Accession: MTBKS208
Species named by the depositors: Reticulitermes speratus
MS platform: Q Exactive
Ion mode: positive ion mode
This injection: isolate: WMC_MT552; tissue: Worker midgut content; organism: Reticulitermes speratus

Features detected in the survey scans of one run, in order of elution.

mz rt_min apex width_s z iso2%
378.978 24.67 2.5e4 33 - -
385.368 24.67 2.4e4 33 - -
450.394 24.70 6.3e4 10 1 -
519.489 24.70 5.2e4 10 - -
283.225 24.70 2.6e4 34 - -
684.563 24.79 4.4e4 14 - -
342.963 24.79 3.2e4 39 - -
297.082 24.79 2.4e4 52 - -
276.121 24.79 2.3e4 40 - -
492.442 24.86 4.6e4 10 1 -
296.971 24.86 2.3e4 56 - -
392.994 24.88 2.8e4 45 - -
335.222 24.88 2.2e4 148 - -
512.331 24.91 2.3e4 11 - -
311.946 24.91 2.2e4 94 - -
327.904 24.93 2.9e4 45 - -
401.764 24.93 2.4e4 25 - -
367.357 24.93 2.4e4 62 - -
383.352 24.96 5.5e4 35 - -
441.888 24.96 2.4e4 64 - -
336.326 24.98 4.7e4 19 - -
310.977 24.98 2.3e4 31 - -
621.311 25.04 8.7e4 10 1 -
640.536 25.04 3.4e4 12 - -
361.913 25.04 2.9e4 29 - -
262.069 25.04 2.4e4 57 - -
659.268 25.08 9.5e4 14 1 -
643.293 25.08 4.1e4 9 - -
571.280 25.08 2.2e4 12 - -
356.076 25.08 2.2e4 31 - -
505.473 25.11 4.4e4 12 - -
338.009 25.11 3.4e4 230 - -
794.325 25.11 2.4e4 70 - -
377.018 25.14 3.1e4 55 - -
400.379 25.16 5.0e4 58 - -
227.200 25.16 2.4e4 68 - -
653.416 25.16 2.2e4 32 - -
400.415 25.18 2.7e4 12 - -
447.230 25.18 2.2e4 17 - -
319.872 25.18 2.1e4 16 - -
429.373 25.21 5.9e4 12 1 -
304.194 25.21 2.5e4 19 - -
254.881 25.21 2.2e4 17 - -
280.934 25.21 2.1e4 34 - -
304.266 25.23 4.7e4 27 - -
242.925 25.23 3.5e4 77 - -
380.949 25.23 3.0e4 43 - -
256.263 25.28 2.2e4 25 - -
346.984 25.28 2.1e4 65 - -
596.510 25.31 3.3e4 11 - -
395.277 25.31 2.2e4 31 - -
477.442 25.37 6.5e4 11 - -
425.914 25.37 2.9e4 36 - -
262.069 25.40 2.3e4 28 - -
388.857 25.40 2.2e4 65 - -
372.883 25.43 3.5e4 32 - -
834.240 25.43 3.2e4 186 - -
345.939 25.43 2.6e4 50 - -
350.342 25.45 5.3e4 13 - -
323.932 25.45 3.1e4 86 - -
304.230 25.48 4.5e4 197 - -
274.274 25.48 2.7e4 51 - -
241.122 25.51 2.3e4 89 - -
472.113 25.54 3.8e4 15 - -
251.201 25.54 3.5e4 43 - -
459.269 25.56 3.2e4 22 - -
681.253 25.56 3.2e4 21 - -
230.124 25.56 2.4e4 28 - -
653.415 25.56 2.2e4 15 - -
431.238 25.56 2.2e4 15 - -
355.105 25.59 4.6e4 27 - -
326.985 25.59 2.5e4 14 - -
442.301 25.62 1.0e5 61 - -
552.484 25.62 4.1e4 11 - -
465.377 25.62 3.6e4 19 - -
784.490 25.62 2.5e4 26 - -
460.415 25.62 2.3e4 17 - -
478.426 25.66 1.2e5 11 1 -
480.301 25.66 6.9e4 12 1 -
516.426 25.66 6.9e4 19 1 46
617.280 25.66 4.3e4 14 - -
526.293 25.66 4.1e4 10 - -
339.131 25.66 3.7e4 54 - -
439.273 25.66 3.1e4 14 - -
295.149 25.66 3.0e4 15 - -
433.214 25.66 2.6e4 56 - -
475.174 25.66 2.2e4 10 - -
688.536 25.66 2.2e4 11 - -
423.252 25.69 6.9e4 12 - -
456.327 25.69 3.4e4 10 - -
330.008 25.69 3.0e4 60 - -
425.247 25.69 2.6e4 10 - -
570.458 25.75 3.0e4 99 - -
446.291 25.83 1.0e5 16 - -
652.412 25.83 8.0e4 44 - -
440.267 25.86 1.2e5 12 - -
338.405 25.86 1.1e5 12 - -
558.269 25.86 1.0e5 12 - -
393.066 25.86 8.1e4 25 - -
452.429 25.86 7.1e4 11 - -
240.232 25.86 7.0e4 10 - -
338.284 25.86 6.7e4 12 - -
282.279 25.89 1.2e5 10 - -
463.321 25.89 1.2e5 12 - -
506.256 25.89 1.1e5 10 - -
608.386 25.89 1.1e5 230 - -
574.243 25.89 1.0e5 10 - -
303.305 25.89 9.8e4 14 - -
437.270 25.89 8.6e4 10 - -
533.341 25.89 6.4e4 66 2 -
659.271 25.89 6.0e4 30 - -
357.927 25.89 6.0e4 21 - -
458.379 25.89 5.9e4 11 - -
530.442 25.89 5.1e4 12 - -
260.194 25.89 3.4e4 21 - -
239.143 25.89 3.2e4 21 - -
423.275 25.92 1.3e5 26 2 -
612.183 25.92 1.2e5 22 - -
916.570 25.92 1.1e5 14 - -
295.956 25.92 1.0e5 590 - -
565.304 25.92 9.7e4 12 - -
468.305 25.92 6.5e4 34 - -
453.207 25.92 6.0e4 41 - -
304.307 25.92 5.7e4 16 - -
268.263 25.92 5.4e4 14 - -
383.400 25.92 5.3e4 14 - -
872.544 25.92 4.9e4 31 - -
255.944 25.92 4.2e4 41 - -
511.829 25.96 7.1e4 54 2 -
311.930 25.96 6.8e4 137 - -
276.217 25.96 4.9e4 37 - -
254.248 25.96 4.8e4 14 - -
564.359 25.99 9.6e4 56 - -
325.292 26.02 5.2e4 34 - -
222.170 26.02 2.8e4 24 - -
395.277 26.02 2.4e4 45 - -
436.342 26.05 4.7e4 14 - -
288.993 26.05 2.3e4 9 - -
464.373 26.08 8.3e4 18 - -
335.222 26.08 2.2e4 23 - -
234.946 26.11 2.2e4 55 - -
960.595 26.11 2.2e4 15 - -
380.949 26.22 2.5e4 60 - -
312.326 26.24 2.4e4 17 - -
532.434 26.27 9.5e4 8 1 -
682.526 26.27 7.3e4 35 1 -
548.408 26.30 4.2e4 10 - -
304.263 26.30 3.8e4 23 - -
464.431 26.30 3.5e4 10 - -
373.963 26.30 2.3e4 78 - -
287.074 26.33 5.2e4 244 - -
386.254 26.33 2.2e4 55 - -
515.179 26.39 2.2e4 12 - -
366.866 26.42 3.3e4 28 - -
703.455 26.42 2.9e4 25 - -
304.266 26.44 5.1e4 31 - -
266.938 26.44 3.6e4 39 - -
533.504 26.44 2.4e4 8 - -
434.853 26.50 2.4e4 36 - -
387.952 26.50 2.2e4 44 - -
394.353 26.52 2.3e4 46 - -
450.827 26.52 2.2e4 12 - -
302.971 26.55 3.0e4 40 - -
371.979 26.55 2.1e4 22 - -
323.932 26.57 2.9e4 91 - -
401.764 26.57 2.1e4 40 - -
526.432 26.60 2.4e4 56 - -
304.266 26.63 5.3e4 59 - -
304.234 26.66 3.4e4 46 - -
653.415 26.66 2.2e4 142 - -
420.405 26.69 2.6e4 18 - -
565.363 26.77 2.3e4 34 - -
552.197 26.80 7.5e4 11 1 37
364.357 26.80 3.0e4 10 - -
320.207 26.83 2.7e4 142 - -
267.009 26.85 2.1e4 53 - -
561.415 26.88 9.6e4 10 1 -
414.431 26.88 8.5e4 15 1 -
526.462 26.88 5.4e4 41 1 -
708.541 26.88 2.2e4 11 - -
478.426 26.90 5.3e4 13 1 -
614.484 26.90 2.5e4 61 - -
350.982 26.93 3.2e4 88 - -
399.347 27.02 6.0e4 18 - -
519.489 27.02 3.4e4 10 - -
251.164 27.02 2.4e4 32 - -
934.642 27.05 1.1e5 10 1 -
955.571 27.05 5.9e4 10 - -
416.374 27.07 6.4e4 13 - -
329.121 27.07 4.4e4 242 - -
512.331 27.07 2.6e4 27 - -
222.113 27.09 3.4e4 82 - -
376.378 27.09 3.0e4 11 - -
304.189 27.09 2.2e4 15 - -
776.233 27.15 1.2e5 11 1 63
740.464 27.21 3.9e4 22 - -
587.513 27.21 2.6e4 6 - -
357.236 27.25 2.4e4 37 - -
471.287 27.28 4.1e4 30 - -
455.313 27.28 3.0e4 40 - -
434.335 27.32 4.4e4 47 - -
926.560 27.32 2.3e4 9 - -
318.908 27.35 4.4e4 22 - -
587.431 27.38 8.2e4 11 1 -
269.063 27.38 3.6e4 40 - -
546.488 27.41 4.2e4 15 - -
373.901 27.41 2.2e4 126 - -
425.914 27.47 3.0e4 22 - -
431.238 27.49 2.1e4 43 - -
310.977 27.52 2.3e4 173 - -
304.266 27.54 4.7e4 31 - -
331.974 27.59 4.0e4 74 - -
295.149 27.59 2.2e4 23 - -
364.986 27.62 4.0e4 37 - -
312.943 27.62 3.8e4 50 - -
336.909 27.62 2.4e4 21 - -
658.510 27.62 2.4e4 78 - -
352.357 27.65 9.5e4 11 1 -
680.337 27.65 2.2e4 38 - -
687.202 27.71 2.3e4 187 - -
575.431 27.75 2.2e4 10 - -
491.457 27.77 8.5e4 15 1 -
512.331 27.77 3.5e4 14 - -
547.520 27.77 3.0e4 8 - -
251.037 27.82 3.2e4 117 - -
519.489 27.85 2.2e4 6 - -
462.431 27.87 4.6e4 12 - -
702.507 27.90 3.4e4 10 1 -
365.867 27.90 2.4e4 32 - -
483.360 27.90 2.2e4 7 - -
388.342 27.92 2.6e4 77 - -
467.386 27.92 2.5e4 7 - -
926.560 27.97 2.9e4 13 - -
291.990 28.01 2.2e4 75 - -
274.018 28.04 2.5e4 114 - -
882.570 28.06 2.7e4 13 - -
435.360 28.11 2.2e4 10 - -
274.975 28.13 2.2e4 88 - -
304.266 28.17 4.2e4 12 - -
304.234 28.17 3.8e4 63 - -
780.539 28.17 3.2e4 10 - -
332.959 28.17 2.3e4 24 - -
515.179 28.19 2.3e4 40 - -
304.194 28.19 2.3e4 25 - -
318.153 28.21 2.5e4 81 - -
601.447 28.23 3.0e4 10 - -
238.907 28.26 2.6e4 13 - -
355.284 28.26 2.2e4 52 - -
304.302 28.29 2.3e4 43 - -
513.842 28.32 4.4e4 7 - -
480.405 28.32 2.9e4 10 - -
398.399 28.32 2.7e4 11 - -
381.373 28.32 2.4e4 10 - -
673.528 28.35 7.4e4 13 1 -
304.266 28.40 4.3e4 15 - -
297.082 28.40 2.2e4 47 - -
295.899 28.40 2.2e4 22 - -
715.389 28.42 4.2e4 9 - -
699.415 28.42 2.4e4 10 - -
298.878 28.42 2.2e4 178 - -
547.520 28.45 5.0e4 9 1 -
421.329 28.45 2.6e4 10 - -
228.979 28.51 2.7e4 49 - -
609.389 28.53 2.9e4 71 - -
614.484 28.53 2.7e4 10 - -
238.015 28.56 2.1e4 32 - -
824.531 28.64 4.5e4 8 - -
452.873 28.64 2.2e4 32 - -
304.234 28.67 3.2e4 16 - -
565.363 28.67 2.6e4 47 - -
227.201 28.67 2.2e4 17 - -
380.949 28.72 2.7e4 73 - -
738.493 28.72 2.1e4 6 - -
350.327 28.74 2.3e4 53 - -
429.373 28.77 3.4e4 12 - -
388.857 28.79 2.7e4 11 - -
670.242 28.79 2.6e4 12 - -
395.277 28.79 2.4e4 19 - -
339.345 28.79 2.1e4 10 - -
828.517 28.84 2.6e4 19 - -
556.509 28.88 5.9e4 41 1 -
615.487 28.88 4.3e4 20 - -
512.331 28.88 3.5e4 18 - -
282.905 28.88 3.3e4 69 - -
381.841 28.88 2.2e4 50 - -
220.935 28.90 8.9e4 727 - -
780.539 28.90 3.6e4 23 - -
617.482 28.90 2.6e4 44 - -
316.986 28.90 2.5e4 42 - -
277.910 28.90 2.5e4 39 - -
480.405 28.97 4.3e4 9 - -
640.385 28.97 3.6e4 14 - -
834.240 28.97 3.4e4 134 - -
658.510 28.97 3.2e4 69 - -
385.220 28.97 2.8e4 21 - -
254.881 28.97 2.8e4 44 - -
441.298 28.97 2.6e4 14 - -
249.185 28.97 2.4e4 10 - -
295.227 28.97 2.1e4 36 - -
350.060 28.99 3.3e4 46 - -
458.420 29.02 9.1e4 10 1 -
414.270 29.02 5.9e4 157 - -
245.175 29.02 3.8e4 17 - -
678.507 29.02 3.2e4 10 - -
555.354 29.02 2.5e4 42 - -
315.253 29.05 8.3e4 14 - -
728.522 29.05 7.8e4 10 1 -
343.173 29.05 4.2e4 82 - -
477.223 29.05 2.8e4 73 - -
287.089 29.05 2.7e4 23 - -
357.300 29.08 5.0e4 36 - -
379.249 29.08 4.6e4 26 - -
238.064 29.08 3.7e4 83 - -
354.115 29.08 2.2e4 152 - -
249.206 29.08 2.1e4 14 - -
339.345 29.10 2.1e4 26 - -
288.922 29.14 7.6e4 529 - -
429.089 29.14 4.8e4 12 - -
928.576 29.14 3.6e4 17 - -
332.959 29.14 2.2e4 26 - -
466.141 29.17 7.2e4 11 1 -
616.479 29.17 6.7e4 12 - -
372.883 29.17 5.0e4 53 - -
323.957 29.17 3.0e4 51 - -
259.966 29.17 2.8e4 28 - -
348.922 29.17 2.8e4 67 - -
262.069 29.17 2.5e4 53 - -
274.975 29.17 2.4e4 54 - -
650.478 29.20 6.6e4 31 1 -
425.363 29.20 3.5e4 44 - -
385.220 29.20 3.1e4 95 - -
379.750 29.20 2.3e4 17 - -
297.082 29.20 2.2e4 35 - -
485.303 29.23 5.7e4 11 - -
330.966 29.23 5.5e4 112 - -
304.305 29.23 3.1e4 54 - -
291.991 29.23 2.6e4 33 - -
293.961 29.23 2.2e4 16 - -
469.329 29.26 5.2e4 17 - -
533.843 29.26 4.5e4 24 - -
239.143 29.26 2.6e4 33 - -
315.142 29.26 2.6e4 13 - -
403.002 29.26 2.4e4 11 - -
411.251 29.26 2.2e4 13 - -
653.415 29.26 2.2e4 25 - -
242.925 29.28 4.3e4 40 - -
379.098 29.28 2.7e4 43 - -
746.563 29.28 2.2e4 46 - -
383.400 29.31 7.5e4 10 - -
255.232 29.31 2.6e4 17 - -
614.484 29.31 2.5e4 58 - -
404.329 29.34 2.5e4 10 - -
509.324 29.34 2.3e4 7 - -
319.055 29.34 2.3e4 40 - -
416.389 29.36 1.3e5 10 1 -
900.561 29.36 6.8e4 10 1 -
678.507 29.36 6.7e4 14 1 -
338.009 29.36 3.3e4 45 - -
304.896 29.42 1.0e5 752 - -
697.525 29.42 3.3e4 11 - -
431.238 29.42 2.8e4 23 - -
249.206 29.42 2.6e4 100 - -
434.853 29.42 2.5e4 21 - -
492.442 29.45 4.2e4 20 - -
738.492 29.45 2.6e4 9 - -
881.516 29.48 6.1e4 9 1 -
274.018 29.48 2.5e4 43 - -
850.252 29.51 1.1e5 11 1 65
806.555 29.51 5.8e4 54 1 -
897.488 29.51 5.1e4 13 - -
304.263 29.51 3.3e4 38 - -
361.913 29.51 2.5e4 175 - -
281.247 29.51 2.2e4 49 - -
304.266 29.54 4.9e4 53 - -
834.577 29.54 4.2e4 23 - -
377.018 29.54 2.7e4 106 - -
306.264 29.54 2.2e4 14 - -
422.290 29.54 2.1e4 41 - -
316.002 29.58 7.2e4 199 - -
1226.808 29.58 6.5e4 9 1 -
953.326 29.58 3.4e4 11 - -
565.363 29.58 2.9e4 64 - -
304.194 29.58 2.6e4 38 - -
391.298 29.58 2.3e4 23 - -
234.957 29.61 2.1e4 43 - -
304.234 29.63 3.0e4 27 - -
676.298 29.63 2.7e4 68 - -
338.907 29.63 2.5e4 52 - -
373.901 29.63 2.5e4 38 - -
901.564 29.63 2.2e4 8 - -
626.216 29.66 7.3e4 8 1 28
394.353 29.66 2.5e4 121 - -
826.544 29.68 4.6e4 8 - -
330.977 29.71 3.4e4 159 - -
447.230 29.71 2.1e4 10 - -
533.842 29.75 2.6e4 39 - -
635.450 29.77 2.4e4 8 - -
247.105 29.77 2.2e4 94 - -
651.423 29.80 3.8e4 12 - -
264.961 29.80 2.8e4 29 - -
